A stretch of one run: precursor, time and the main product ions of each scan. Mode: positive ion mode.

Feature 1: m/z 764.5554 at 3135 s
184.0280;100
283.2591;6
524.3736;10
579.6494;6
623.5964;28
706.6454;5

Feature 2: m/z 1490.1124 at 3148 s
732.6719;89
733.6643;43
746.6863;13
747.6682;6
758.6810;100
759.6519;47
772.6950;16
773.6652;7
915.7512;6
941.7372;5
1432.1550;5

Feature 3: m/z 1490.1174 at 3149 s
732.6784;94
746.6875;14
758.6664;100
772.7065;13
915.6659;6
941.6689;6
1431.2104;6

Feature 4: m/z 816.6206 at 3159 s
183.9768;38
605.6536;4
629.7692;15
630.6310;17
631.6516;100
718.6331;12
757.5782;17
758.7412;39
798.7795;6
799.7329;8

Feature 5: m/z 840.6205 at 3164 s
629.6146;4
653.7202;6
654.7194;19
655.6309;100
781.4078;7
782.6873;74
822.8814;10

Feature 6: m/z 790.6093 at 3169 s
183.9718;73
227.1095;4
309.3345;4
524.3878;8
591.5870;18
603.6394;5
604.6082;6
605.6279;60
649.5604;9
692.5114;14
730.6063;9
731.7590;9
732.6363;100

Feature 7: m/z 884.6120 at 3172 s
184.0322;48
262.1431;17
476.4474;31
502.3779;14
599.6747;15
603.2730;12
605.6258;23
617.8026;18
628.3846;44
630.4206;16
633.4297;19
647.4583;16
690.5980;20
783.6696;23
786.7646;19
824.7191;100
825.5662;19
826.8578;31
841.5194;22
849.2017;15
866.9435;41
867.7314;40

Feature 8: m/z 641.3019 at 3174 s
249.3006;4
267.2456;63
340.0465;30
622.8214;9
624.2958;100

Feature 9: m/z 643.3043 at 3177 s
267.2502;41
269.2578;20
340.0947;13
341.0138;5
342.0925;16
624.7241;5
626.2595;100

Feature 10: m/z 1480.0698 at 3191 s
720.7563;35
721.6899;82
722.6111;87
723.6783;27
734.7110;9
735.6844;12
736.7859;9
737.7151;5
758.6042;47
759.7394;80
760.6757;100
761.7408;38
773.7227;12
774.8077;19
845.7179;5
904.8905;6
906.7720;9
943.7639;4
1422.2101;7

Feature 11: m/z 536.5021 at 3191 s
144.0630;5
147.0650;12
149.0448;41
221.0839;19
223.0637;11
262.2529;31
280.2644;11
281.0506;100
282.0487;9
299.0617;71
318.3642;5
323.8087;6
326.9655;13
341.0172;12
342.3723;7
344.9751;18
359.0257;10
389.1967;5
415.0356;27
424.1807;6
430.9455;6
448.1551;6

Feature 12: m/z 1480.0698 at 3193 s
720.5551;70
721.5917;79
722.6799;29
734.7324;12
735.6891;9
736.7089;4
758.6329;70
759.6200;100
760.5846;38
772.6157;11
773.7531;14
774.7089;7
904.7402;5
941.7396;5
942.7234;9
1420.2024;5
1421.1345;8

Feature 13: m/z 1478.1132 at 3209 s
720.6282;87
734.6643;12
758.6300;100
772.6473;13
903.6196;6
941.6608;5
1419.1664;5

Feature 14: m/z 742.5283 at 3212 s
146.9818;21
184.0733;100
313.2738;10
314.2772;15
315.2802;7
537.4877;11
559.4694;13
601.5103;32
683.4630;6

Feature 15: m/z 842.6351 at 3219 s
183.9526;50
655.6347;14
656.6795;16
657.7255;100
783.5928;16
784.7103;26
824.6921;4

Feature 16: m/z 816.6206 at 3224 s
184.0732;100
605.5514;11
631.5649;8
718.4873;13

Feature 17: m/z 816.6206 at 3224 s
184.0236;7
605.6614;41
630.7102;7
631.6747;100
675.6390;18
718.7059;12
757.6381;11
758.7036;14

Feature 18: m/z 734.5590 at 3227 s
184.0015;100
185.0051;26
185.9968;11
340.0174;5

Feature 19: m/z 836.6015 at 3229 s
183.9702;59
184.9754;13
185.9579;6
651.6227;100
749.5589;5

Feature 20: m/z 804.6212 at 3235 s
146.9818;18
184.0733;100
599.5018;8
605.5504;49
621.4853;66
649.5188;22
745.4784;24

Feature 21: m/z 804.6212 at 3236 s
184.0175;5
605.5923;100
621.5462;9
649.5957;30
744.6671;6
745.5562;44
746.6102;66

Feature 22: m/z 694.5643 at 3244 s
184.0732;100
185.0768;28
186.0775;11
694.5622;8

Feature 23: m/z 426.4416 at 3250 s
140.8489;7
191.0062;5
211.2190;8
216.1574;9
233.1140;6
237.2650;12
259.3181;18
268.3131;10
279.1091;5
282.2961;7
297.3631;8
306.2375;7
314.3055;6
315.2756;6
366.2676;11
368.4240;5
372.1771;6
396.7623;5
399.2604;7
408.4156;67
409.4556;100
410.3360;5

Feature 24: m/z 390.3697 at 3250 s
134.8898;3
150.0802;3
231.7748;3
292.3000;78
374.8197;4
376.2744;3
385.0031;3
390.3703;100

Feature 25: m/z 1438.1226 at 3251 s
690.6251;6
691.6963;8
692.6184;100
706.6574;9
746.6260;81
747.6583;9
760.6290;14
929.7102;11
1378.9615;8

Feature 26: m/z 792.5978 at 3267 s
183.9914;37
606.6160;4
607.6228;13
651.5905;100

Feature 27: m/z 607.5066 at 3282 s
261.2564;4
265.1806;8
267.2287;5
277.2546;4
279.2427;100
309.2650;5
551.3320;16
589.5687;13

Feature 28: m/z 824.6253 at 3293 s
184.0186;100
184.9952;32
186.0019;12
262.0945;4
613.6177;4
625.6771;40
639.6088;91
641.5262;6
683.7521;4
723.6439;4
726.7675;7
742.7184;37
765.5087;40
766.6876;65
806.6306;6

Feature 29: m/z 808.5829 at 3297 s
183.9695;100
624.5616;7
747.7555;5
748.5567;45
749.5483;17

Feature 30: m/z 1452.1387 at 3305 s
717.8492;8
718.6337;100
732.6484;10
734.6167;67
735.6130;5
748.6184;13
917.7109;9
1393.1035;5

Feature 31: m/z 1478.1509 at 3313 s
718.6064;100
732.6670;10
734.6637;16
743.6669;5
744.6733;24
760.6660;70
761.7092;5
774.6880;13
943.7070;10
1419.1249;6

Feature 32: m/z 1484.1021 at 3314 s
716.6573;37
718.9380;21
720.6885;16
735.8633;9
736.7521;15
741.2584;16
742.4930;100
746.6005;18
748.6702;17
749.8293;7
756.6515;23
761.4288;22
765.6815;15
766.7874;24
768.6380;77
778.9138;7
780.8545;34
907.6255;18
977.9990;8
1315.8784;26
1424.4415;19
1425.2639;44

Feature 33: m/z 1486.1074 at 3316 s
543.9195;12
667.5219;11
692.6309;13
716.7141;6
718.5497;59
719.2163;19
720.8029;6
726.7747;7
732.7465;21
742.6484;36
744.7968;14
756.7595;5
758.8757;14
768.7396;100
770.0423;12
774.4431;5
782.7767;29
794.8331;11
842.6882;11
892.6135;8
1426.9526;9
1427.7283;10

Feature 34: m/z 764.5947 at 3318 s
184.0734;100
185.0770;39
186.0777;42
187.0813;8

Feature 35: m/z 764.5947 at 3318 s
184.0411;100
185.0292;44
186.0208;38
186.9997;10
705.6505;6

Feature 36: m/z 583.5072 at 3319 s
135.0089;4
157.0670;4
171.1232;5
201.1476;6
203.1811;9
261.2503;6
267.3180;5
269.2354;20
271.2509;5
277.2903;7
279.2958;100
285.2550;15
287.3466;6
491.5611;19
509.6093;7
547.5901;5
565.5906;30

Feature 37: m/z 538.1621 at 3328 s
147.0656;17
149.0447;56
150.0435;7
151.0415;14
167.0552;8
221.0844;15
223.0654;11
281.0511;79
282.0516;36
283.0482;89
299.0612;46
300.0619;24
301.0590;63
328.9628;8
341.0177;8
343.0153;17
346.9737;12
361.0266;10
415.0366;15
416.0368;16
417.0347;100
505.1054;23

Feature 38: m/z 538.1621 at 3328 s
281.0521;10
282.0596;5
283.0613;12
504.3181;6
505.1997;44
520.3657;15
521.2045;100

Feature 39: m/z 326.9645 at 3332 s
98.9840;1
311.9417;1
326.9656;100

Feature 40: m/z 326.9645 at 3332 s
113.0488;4
139.9433;6
165.1462;5
174.9882;18
251.0018;100
267.1328;8
285.3554;9
309.3814;13

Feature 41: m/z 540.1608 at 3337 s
147.0655;22
149.0449;66
149.0627;15
150.0438;14
151.0417;43
223.0803;15
281.0512;29
282.0518;28
283.0484;100
284.0489;31
285.0461;38
299.0613;18
300.0622;19
301.0591;66
302.0590;21
303.0566;29
328.9630;17
330.9622;14
343.0144;11
346.9743;20
348.9720;21
419.0326;28

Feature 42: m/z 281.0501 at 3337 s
128.0579;7
156.1393;5
157.1571;4
184.2074;11
198.1966;4
246.2652;30
263.3003;100
264.3231;51
267.1374;8

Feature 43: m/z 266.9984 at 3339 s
224.9786;100

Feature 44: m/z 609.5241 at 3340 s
135.0628;5
183.0757;4
201.1391;5
213.0904;5
269.2387;7
277.2505;7
279.2078;100
285.2889;6
287.2289;5
305.2678;25
311.2036;10
355.1769;9
517.5742;6
535.5787;6
591.5770;35

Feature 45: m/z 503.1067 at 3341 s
147.0656;34
149.0448;100
167.0554;11
221.0843;24
239.0952;6
281.0511;85
299.0617;55
326.9659;34
341.0176;18
344.9765;41
359.0286;13
415.0369;21

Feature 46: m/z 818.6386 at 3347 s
184.0582;74
552.5205;5
633.7132;20
677.6860;11
758.6426;5
759.6479;26
760.7675;100

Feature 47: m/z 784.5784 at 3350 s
184.0419;7
600.6357;17
601.6317;6
723.9467;17
724.6602;100
725.5624;34

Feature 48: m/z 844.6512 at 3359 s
184.0071;11
659.7171;28
703.7554;5
784.9165;15
785.7556;83
786.7150;100

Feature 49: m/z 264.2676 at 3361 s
93.1172;11
95.0408;13
107.1223;12
121.0895;22
122.1557;17
126.9318;14
133.0542;20
134.9921;10
136.1015;14
149.0812;25
151.1898;13
152.0442;11
153.1755;9
165.0312;37
166.0453;7
171.0702;14
194.1705;19
203.0519;16
204.0300;11
222.2365;23
223.0955;9
246.1762;100

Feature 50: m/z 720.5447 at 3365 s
184.0734;100
185.0770;14
186.0777;5
579.5265;18

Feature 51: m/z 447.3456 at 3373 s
85.0851;22
99.0451;19
141.0609;86
148.9711;7
289.1313;100
307.2285;40

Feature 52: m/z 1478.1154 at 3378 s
692.6196;36
693.7058;22
718.7190;100
719.6859;94
720.4026;10
732.7477;20
733.6355;7
735.7019;5
744.7922;11
745.7089;9
746.8696;10
760.7108;70
761.7627;35
774.7346;10
775.7010;14
786.7968;10
787.7384;20
788.7723;7
902.7803;6
943.8896;5
944.9873;7
1420.3209;11

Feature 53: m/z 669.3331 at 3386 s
277.2647;12
295.2595;100
339.9946;34
650.6640;5
652.2195;92

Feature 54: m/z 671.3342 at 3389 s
277.3089;8
295.3518;56
296.3291;16
297.3565;37
340.1323;7
341.0727;7
341.9975;25
652.6641;9
654.2458;100

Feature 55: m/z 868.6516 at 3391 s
657.6852;4
683.6885;43
685.5618;16
809.0098;10
809.7409;23
810.7241;100
850.7969;12
851.7781;4

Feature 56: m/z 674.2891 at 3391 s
184.0689;6
199.0978;5
215.2646;5
256.0463;5
266.2851;7
311.2578;98
339.3250;10
364.2613;8
447.1810;5
596.2798;5
674.2897;100

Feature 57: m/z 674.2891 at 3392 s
311.3438;23
364.2577;100
655.5182;10
656.5545;23
657.5259;21

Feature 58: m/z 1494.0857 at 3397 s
732.7600;10
733.7087;21
734.7320;95
735.7411;53
748.7053;15
749.8579;6
760.7571;100
761.7955;57
762.7601;16
763.9262;5
774.6920;15
775.8099;18
917.8684;10
943.8290;5
944.8140;5
1436.3062;6

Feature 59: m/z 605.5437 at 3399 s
135.0164;9
135.9875;5
149.0518;10
151.0949;6
163.0580;5
165.1632;5
247.2299;20
248.2189;14
249.2453;4
265.2111;100
266.2243;72
267.2289;22
321.2491;16
322.2897;16
323.2953;6
530.5827;15
531.5913;16
587.5908;6

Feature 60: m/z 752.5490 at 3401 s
359.3019;17
360.2918;27
361.2883;16
363.3408;10
364.2979;55
365.3050;62
366.3043;26
387.3267;15
388.3401;26
389.3340;18
390.3081;37
391.3277;6
392.3433;71
393.3348;100
394.3314;52
611.6260;92
733.6559;14
734.6332;53

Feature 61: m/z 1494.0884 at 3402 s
496.4071;5
707.7145;6
732.6469;46
733.6591;47
734.7247;93
747.7560;6
748.6965;12
760.6508;100
761.7000;27
762.6900;7
774.7332;20
775.7651;11
776.7244;5
787.7384;6
944.6947;6
1435.2432;13

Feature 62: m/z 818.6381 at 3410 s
183.9587;22
633.6786;12
677.6327;45
758.5954;4
759.6008;100
760.7302;10
775.6540;4

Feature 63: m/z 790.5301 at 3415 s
184.0381;19
185.0118;7
186.0581;5
605.6967;87
649.6777;100
667.6934;7
731.6705;5
747.6190;95

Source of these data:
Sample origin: Homo sapiens
Mass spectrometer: LTQ Orbitrap Velos
Sample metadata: material: Calu-3 2B4 cells; method: lipidomics, positive mode; treatment: icMERS-CoV infection; time: 3 hours
Title: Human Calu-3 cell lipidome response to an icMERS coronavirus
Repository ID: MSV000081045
